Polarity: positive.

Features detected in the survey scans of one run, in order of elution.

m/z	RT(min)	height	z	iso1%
111.990	6.29	2.0e1	-	-
112.020	6.30	2.3e1	-	-
179.141	6.32	8.1e1	-	-
431.107	6.33	5.6e1	-	-
161.132	6.33	3.9e1	-	-
422.248	6.33	3.0e1	-	-
302.246	6.33	2.2e1	-	-
301.239	6.33	7.3e1	-	-
257.217	6.33	4.8e1	-	-
714.239	6.33	4.6e1	-	-
643.326	6.33	3.4e1	-	-
283.228	6.33	3.4e1	-	-
683.304	6.33	3.4e1	-	-
463.278	6.33	2.1e1	-	-
158.001	6.35	3.3e1	-	-
130.011	6.35	1.7e1	-	-
154.991	6.35	1.7e1	-	-
128.956	6.36	5.3e1	-	-
475.096	6.36	1.7e1	-	-
824.224	6.39	7.2e1	-	-
810.210	6.40	6.6e1	-	-
186.954	6.40	3.2e1	-	-
1575.353	6.40	2.9e1	-	-
521.238	6.40	2.5e1	-	-
1579.296	6.41	6.6e1	1	90
778.173	6.41	6.5e1	-	-
605.255	6.41	2.1e1	-	-
255.203	6.42	6.7e1	-	-
600.300	6.42	4.7e1	-	-
832.097	6.42	2.7e1	-	-
418.057	6.42	1.9e1	-	-
807.281	6.42	1.6e1	-	-
281.213	6.43	5.5e1	-	-
159.117	6.44	1.7e1	-	-
102.022	6.46	1.7e1	-	-
729.149	6.47	3.9e1	-	-
115.968	6.48	1.5e1	-	-
112.964	6.48	1.5e1	-	-
111.986	6.49	1.8e1	-	-
405.103	6.49	3.7e1	-	-
847.184	6.49	3.1e1	-	-
130.010	6.51	2.1e1	-	-
130.013	6.52	1.8e1	-	-
169.979	6.53	1.8e1	-	-
113.969	6.54	5.7e1	-	-
111.989	6.55	2.0e1	-	-
171.996	6.55	2.1e1	-	-
102.017	6.55	1.5e1	-	-
110.023	6.56	2.5e1	-	-
1007.198	6.57	1.8e1	-	-
115.968	6.58	1.6e1	-	-
112.020	6.60	3.0e1	-	-
145.934	6.60	1.8e1	-	-
531.260	6.61	1.9e1	-	-
315.215	6.62	4.1e1	-	-
801.221	6.62	2.4e1	-	-
130.009	6.62	1.9e1	-	-
102.022	6.62	1.7e1	-	-
567.280	6.63	5.3e1	-	-
169.979	6.63	1.6e1	-	-
128.953	6.64	5.2e1	-	-
567.273	6.64	5.1e1	-	-
764.341	6.64	3.1e1	-	-
113.967	6.65	5.0e1	-	-
154.990	6.65	2.1e1	-	-
100.513	6.66	1.6e1	-	-
110.023	6.66	2.0e1	-	-
171.991	6.67	1.6e1	-	-
947.186	6.69	1.7e1	-	-
128.955	6.76	5.5e1	-	-
186.952	6.77	3.3e1	-	-
865.190	6.78	1.5e1	-	-
158.001	6.81	2.7e1	-	-
139.992	6.85	1.7e1	-	-
113.968	6.86	6.1e1	-	-
112.019	6.86	3.1e1	-	-
130.012	6.86	2.1e1	-	-
141.963	6.87	4.1e1	-	-
128.956	6.88	5.6e1	-	-
186.956	6.88	3.6e1	-	-
111.989	6.88	2.4e1	-	-
130.970	6.89	6.4e1	-	-
154.986	6.89	1.8e1	-	-
115.970	6.92	1.7e1	-	-
154.992	6.97	1.9e1	-	-
285.162	6.98	3.0e1	-	-
600.262	6.99	3.9e1	-	-
110.024	7.00	2.1e1	-	-
821.164	7.00	1.8e1	-	-
558.136	7.02	2.3e1	-	-
497.111	7.03	6.1e1	-	-
557.121	7.03	5.5e1	-	-
877.190	7.04	2.6e1	-	-
102.022	7.06	1.6e1	-	-
110.020	7.07	1.7e1	-	-
330.055	7.08	3.6e1	-	-
601.280	7.08	2.3e1	-	-
111.990	7.08	2.2e1	-	-
115.967	7.08	1.6e1	-	-
158.003	7.09	3.6e1	-	-
110.022	7.09	1.5e1	-	-
145.930	7.09	1.5e1	-	-
186.957	7.10	3.1e1	-	-
115.969	7.10	1.6e1	-	-
549.097	7.11	2.0e1	-	-
130.011	7.11	1.6e1	-	-
374.275	7.15	5.5e1	-	-
307.070	7.15	4.9e1	-	-
692.301	7.15	3.4e1	-	-
594.243	7.15	2.5e1	-	-
150.140	7.15	1.7e1	-	-
381.146	7.15	1.7e1	-	-
159.117	7.16	6.6e1	-	-
585.363	7.16	4.2e1	-	-
1091.396	7.16	3.4e1	-	-
167.144	7.16	2.8e1	-	-
1095.418	7.16	2.3e1	-	-
213.147	7.17	6.8e1	-	-
603.384	7.17	6.6e1	1	36
235.167	7.17	6.0e1	-	-
708.317	7.17	6.0e1	1	72
311.207	7.17	5.9e1	-	-
346.242	7.17	5.8e1	-	-
621.390	7.17	5.6e1	-	-
487.312	7.17	5.2e1	-	-
135.119	7.17	4.2e1	-	-
506.334	7.17	4.1e1	-	-
133.104	7.17	3.7e1	-	-
387.131	7.17	3.6e1	-	-
295.211	7.17	3.1e1	-	-
107.090	7.17	2.2e1	-	-
257.184	7.18	7.0e1	-	-
177.123	7.18	6.1e1	-	-
706.315	7.18	2.9e1	-	-
235.162	7.19	6.2e1	-	-
497.118	7.21	6.3e1	-	-
111.986	7.21	2.1e1	-	-
102.020	7.23	1.8e1	-	-
676.187	7.24	1.6e1	-	-
141.960	7.25	3.2e1	-	-
112.019	7.25	3.0e1	-	-
662.242	7.25	1.7e1	-	-
100.514	7.25	1.5e1	-	-
110.023	7.26	2.0e1	-	-
128.951	7.28	4.7e1	-	-
130.011	7.28	2.1e1	-	-
145.931	7.28	1.8e1	-	-
364.109	7.28	1.5e1	-	-
158.003	7.29	4.1e1	-	-
154.992	7.30	1.5e1	-	-
659.096	7.31	3.1e1	-	-
139.988	7.31	1.5e1	-	-
529.119	7.31	3.4e1	-	-
549.096	7.31	2.2e1	-	-
141.963	7.36	4.6e1	-	-
158.006	7.36	3.4e1	-	-
128.954	7.37	4.6e1	-	-
159.968	7.37	1.5e1	-	-
226.176	7.40	2.8e1	-	-
401.157	7.41	4.5e1	1	25
100.513	7.43	1.5e1	-	-
127.040	7.43	1.5e1	-	-
186.957	7.44	4.2e1	-	-
102.017	7.44	1.8e1	-	-
158.002	7.45	3.3e1	-	-
112.021	7.47	3.7e1	-	-
110.023	7.47	2.6e1	-	-
111.989	7.47	2.2e1	-	-
186.959	7.50	4.6e1	-	-
141.961	7.50	3.9e1	-	-
130.967	7.51	5.2e1	1	15
323.067	7.53	5.2e1	-	-
113.970	7.53	4.2e1	-	-
211.132	7.53	2.9e1	-	-
294.121	7.53	2.5e1	-	-
147.119	7.53	7.9e1	-	-
613.252	7.55	6.2e1	-	-
615.269	7.55	3.1e1	-	-
617.250	7.55	1.6e1	-	-
386.151	7.58	2.5e1	-	-
376.287	7.59	6.1e1	-	-
259.194	7.59	3.1e1	-	-
557.122	7.59	2.4e1	-	-
1098.444	7.59	5.0e1	-	-
426.148	7.59	4.3e1	-	-
1100.467	7.60	4.6e1	-	-
851.471	7.60	4.6e1	-	-
179.143	7.60	3.8e1	-	-
723.336	7.60	3.4e1	-	-
107.088	7.60	1.7e1	-	-
843.172	7.60	1.7e1	-	-
489.327	7.61	7.2e1	-	-
712.352	7.61	7.1e1	1	69
607.410	7.61	5.4e1	-	-
167.143	7.61	5.0e1	-	-
508.341	7.61	5.0e1	-	-
625.412	7.61	4.4e1	-	-
721.348	7.61	4.1e1	-	-
882.413	7.61	3.7e1	-	-
348.258	7.62	7.5e1	-	-
301.238	7.62	5.1e1	-	-
710.342	7.62	3.3e1	-	-
151.114	7.62	3.3e1	-	-
171.099	7.62	3.0e1	-	-
521.280	7.62	1.8e1	-	-
736.331	7.62	1.8e1	-	-
362.271	7.63	4.8e1	-	-
601.272	7.64	5.5e1	-	-
269.167	7.65	4.1e1	-	-
115.970	7.67	1.5e1	-	-
467.240	7.69	2.7e1	-	-
215.161	7.70	1.7e1	-	-
137.133	7.70	5.5e1	-	-
273.073	7.70	4.8e1	-	-
480.201	7.70	4.6e1	-	-
121.104	7.70	4.1e1	-	-
504.170	7.70	2.2e1	-	-
761.237	7.70	1.8e1	-	-
107.091	7.70	1.6e1	-	-
487.205	7.71	6.4e1	-	-
119.088	7.71	6.3e1	-	-
133.105	7.71	5.3e1	-	-
749.242	7.71	5.2e1	-	-
135.118	7.71	5.2e1	-	-
750.250	7.71	4.6e1	-	-
310.079	7.71	3.1e1	-	-
478.205	7.71	2.2e1	-	-
239.057	7.71	1.7e1	-	-
123.086	7.71	1.7e1	-	-
237.139	7.72	7.7e1	-	-
267.108	7.72	5.5e1	-	-
452.193	7.72	5.2e1	-	-
105.075	7.72	3.7e1	-	-
280.093	7.72	3.2e1	-	-
167.146	7.72	1.8e1	-	-
107.084	7.72	1.7e1	-	-
536.119	7.73	2.3e1	-	-
110.021	7.75	1.8e1	-	-
141.963	7.76	3.5e1	-	-
158.004	7.76	3.4e1	-	-
113.968	7.78	5.8e1	-	-
100.513	7.80	1.5e1	-	-
112.964	7.81	1.6e1	-	-
115.968	7.82	1.6e1	-	-
128.955	7.83	6.1e1	-	-
257.092	7.83	1.9e1	-	-
112.020	7.84	3.5e1	-	-
179.141	7.85	1.6e1	-	-
853.127	7.87	1.6e1	-	-
112.018	7.89	3.3e1	-	-
130.011	7.89	2.2e1	-	-
154.990	7.89	1.7e1	-	-
143.960	7.90	1.5e1	-	-
553.296	7.91	1.6e1	-	-
603.320	7.92	1.5e1	-	-
139.990	7.92	1.6e1	-	-
566.255	7.93	1.7e1	-	-
680.215	7.94	2.6e1	-	-
111.989	7.95	2.5e1	-	-
505.251	7.96	4.2e1	-	-
547.253	7.97	6.5e1	-	-
299.224	7.97	6.0e1	-	-
487.250	7.97	3.1e1	-	-
641.188	7.97	2.7e1	-	-
257.218	7.97	7.4e1	-	-
485.254	7.97	4.9e1	-	-
529.246	7.97	3.5e1	1	40
684.196	7.97	1.5e1	-	-
608.273	7.98	4.8e1	-	-
623.251	7.98	1.5e1	-	-
636.186	7.99	4.7e1	1	59
565.251	7.99	3.6e1	-	-
548.256	7.99	2.1e1	-	-
312.100	7.99	1.7e1	-	-
605.242	8.00	2.8e1	-	-
128.951	8.01	4.9e1	-	-
130.969	8.03	6.4e1	-	-
679.204	8.08	2.8e1	-	-
301.246	8.08	4.4e1	-	-
186.956	8.09	4.7e1	-	-
169.980	8.09	1.8e1	-	-
171.990	8.09	1.5e1	-	-
111.985	8.10	2.1e1	-	-
111.522	8.12	1.7e1	-	-
128.955	8.13	6.2e1	-	-
115.974	8.14	2.1e1	-	-
110.020	8.16	2.2e1	-	-
141.961	8.17	4.3e1	-	-
139.985	8.19	1.6e1	-	-
269.119	8.23	2.3e1	-	-
143.963	8.23	1.5e1	-	-
186.954	8.26	5.3e1	-	-
111.984	8.26	2.4e1	-	-
250.167	8.27	1.7e1	-	-
228.189	8.28	5.4e1	-	-
110.024	8.30	2.6e1	-	-
111.989	8.32	2.3e1	-	-
115.969	8.33	1.6e1	-	-
154.990	8.36	1.6e1	-	-
171.992	8.37	1.7e1	-	-
100.513	8.39	1.9e1	-	-
115.968	8.41	2.0e1	-	-
130.012	8.41	1.6e1	-	-
141.965	8.42	4.6e1	-	-
128.952	8.48	4.3e1	-	-
141.960	8.48	4.1e1	-	-
130.968	8.49	5.9e1	-	-
111.987	8.49	2.0e1	-	-
115.971	8.49	1.6e1	-	-
186.952	8.50	3.6e1	-	-
467.241	8.50	2.3e1	-	-
110.022	8.51	2.5e1	-	-
102.020	8.52	1.5e1	-	-
112.020	8.52	4.5e1	-	-
265.094	8.52	3.0e1	-	-
497.278	8.57	2.1e1	-	-
139.989	8.57	1.8e1	-	-
158.003	8.58	3.9e1	-	-
111.981	8.58	2.3e1	-	-
128.955	8.61	5.5e1	-	-
111.523	8.61	1.6e1	-	-
130.008	8.63	2.0e1	-	-
102.019	8.65	1.5e1	-	-
141.964	8.66	4.0e1	-	-
158.003	8.66	2.9e1	-	-
265.097	8.67	3.2e1	-	-
115.968	8.68	1.9e1	-	-
449.232	8.68	1.8e1	-	-
141.961	8.69	3.8e1	-	-
100.512	8.69	2.0e1	-	-
156.974	8.69	1.6e1	-	-
154.988	8.73	2.1e1	-	-
130.970	8.74	5.5e1	-	-
449.249	8.74	1.9e1	-	-
111.992	8.75	2.4e1	-	-
186.958	8.81	4.3e1	-	-
112.962	8.82	1.6e1	-	-
111.987	8.83	2.1e1	-	-
241.879	8.85	1.6e1	-	-
111.521	8.85	1.5e1	-	-
159.966	8.87	1.6e1	-	-
275.195	8.91	2.3e1	-	-
112.020	8.92	5.4e1	-	-
467.249	8.92	2.5e1	1	30
291.180	8.94	1.6e1	-	-
141.960	8.96	3.9e1	-	-
449.236	8.96	1.9e1	-	-
182.975	8.96	1.9e1	-	-
141.964	8.98	3.7e1	-	-
169.977	8.98	1.5e1	-	-
111.986	9.00	2.3e1	-	-
419.205	9.01	4.1e1	-	-
139.984	9.07	2.1e1	-	-
791.314	9.09	4.1e1	-	-
419.203	9.10	5.6e1	-	-
487.074	9.10	3.5e1	-	-
366.023	9.10	1.9e1	-	-
128.954	9.11	4.4e1	-	-
489.207	9.11	3.2e1	-	-
154.988	9.12	2.0e1	-	-
369.149	9.12	5.0e1	-	-
147.064	9.12	2.3e1	-	-
486.067	9.13	5.0e1	-	-
489.077	9.13	3.5e1	-	-
811.245	9.13	1.5e1	-	-
475.229	9.14	3.4e1	-	-
410.145	9.15	7.4e1	-	-
139.988	9.15	1.8e1	-	-
158.005	9.16	3.1e1	-	-
281.090	9.18	5.5e1	-	-
488.234	9.18	3.1e1	-	-
489.071	9.18	2.6e1	-	-
826.194	9.18	2.0e1	-	-
426.110	9.18	1.9e1	-	-
111.987	9.21	2.4e1	-	-
467.248	9.23	1.7e1	-	-
288.280	9.23	4.1e1	-	-
110.022	9.24	2.6e1	-	-
277.174	9.29	2.3e1	-	-
111.526	9.29	1.5e1	-	-
130.011	9.30	1.9e1	-	-
111.522	9.31	1.9e1	-	-
275.185	9.31	1.5e1	-	-
182.981	9.34	1.9e1	-	-
139.990	9.36	2.3e1	-	-
130.972	9.39	4.4e1	-	-
111.985	9.40	2.1e1	-	-
141.960	9.40	3.7e1	-	-
158.003	9.41	3.2e1	-	-
128.955	9.43	4.6e1	-	-
130.012	9.45	2.0e1	-	-
113.968	9.50	5.7e1	-	-
158.003	9.51	3.0e1	-	-
186.956	9.52	4.2e1	-	-
141.960	9.56	4.0e1	-	-
169.983	9.56	1.6e1	-	-
158.006	9.58	3.7e1	-	-
316.274	9.58	1.8e1	-	-
139.988	9.59	2.2e1	-	-
186.957	9.61	3.9e1	-	-
